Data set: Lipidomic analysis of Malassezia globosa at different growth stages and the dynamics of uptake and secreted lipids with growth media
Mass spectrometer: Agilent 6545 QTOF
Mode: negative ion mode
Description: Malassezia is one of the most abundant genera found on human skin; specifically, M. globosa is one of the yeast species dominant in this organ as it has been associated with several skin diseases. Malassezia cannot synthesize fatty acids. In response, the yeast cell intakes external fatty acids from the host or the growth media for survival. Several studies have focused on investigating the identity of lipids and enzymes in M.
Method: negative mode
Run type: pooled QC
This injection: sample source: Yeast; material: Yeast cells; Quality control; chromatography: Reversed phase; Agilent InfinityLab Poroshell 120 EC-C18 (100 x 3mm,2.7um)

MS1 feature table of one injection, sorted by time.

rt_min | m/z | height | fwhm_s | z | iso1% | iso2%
18.36 | 174.025 | 1.0e3 | 4 | - | - | -
18.37 | 139.007 | 1.8e3 | 2 | - | - | -
18.37 | 503.322 | 1.2e3 | 52 | - | - | -
18.38 | 235.023 | 1.1e3 | 5 | - | - | -
18.38 | 116.929 | 1.3e3 | 2 | - | - | -
18.41 | 168.836 | 1.0e3 | 10 | - | - | -
18.45 | 478.322 | 1.0e3 | 14 | - | - | -
18.46 | 1420.346 | 1.2e3 | 5 | - | - | -
18.46 | 1217.136 | 2.4e3 | 6 | - | - | -
18.46 | 1421.346 | 2.3e3 | 4 | 1 | 125 | -
18.46 | 1462.342 | 2.3e3 | 4 | - | - | -
18.46 | 1412.337 | 1.4e3 | 4 | - | - | -
18.46 | 1495.348 | 1.3e3 | 5 | 1 | 94 | 85
18.46 | 1387.320 | 1.2e3 | 2 | - | - | -
18.46 | 1415.337 | 1.2e3 | 4 | 1 | 83 | 50
18.46 | 1477.332 | 1.1e3 | 4 | 1 | 103 | 94
18.47 | 1212.291 | 1.6e3 | 6 | 1 | 74 | -
18.47 | 1522.344 | 1.1e3 | 3 | 1 | 85 | -
18.47 | 1435.344 | 1.0e3 | 3 | - | - | -
18.47 | 1437.340 | 1.8e3 | 3 | 1 | 84 | 80
18.47 | 1395.349 | 1.7e3 | 4 | 1 | 125 | -
18.47 | 1491.350 | 1.4e3 | 5 | 1 | 137 | -
18.47 | 1426.346 | 1.2e3 | 4 | 1 | 54 | -
18.47 | 1506.348 | 1.0e3 | 4 | 1 | 141 | -
18.47 | 1222.133 | 1.0e3 | 7 | - | - | -
18.48 | 149.009 | 3.0e3 | 4 | - | - | -
18.48 | 1218.136 | 2.7e3 | 7 | 1 | 117 | 77
18.48 | 1413.340 | 1.5e3 | 4 | 1 | 132 | -
18.48 | 134.865 | 1.3e3 | 4 | - | - | -
18.48 | 1494.350 | 1.8e3 | 4 | - | - | -
18.48 | 1211.289 | 1.4e3 | 6 | - | - | -
18.49 | 297.048 | 1.3e3 | 6 | - | - | -
18.49 | 177.017 | 1.1e3 | 8 | - | - | -
18.49 | 1214.289 | 1.0e3 | 6 | 1 | 64 | -
18.50 | 413.310 | 1.2e3 | 4 | - | - | -
18.50 | 234.026 | 1.2e3 | 10 | - | - | -
18.51 | 104.001 | 1.3e3 | 5 | - | - | -
18.51 | 177.002 | 1.2e3 | 3 | - | - | -
18.53 | 168.836 | 1.1e3 | 6 | - | - | -
18.54 | 428.307 | 1.1e3 | 6 | - | - | -
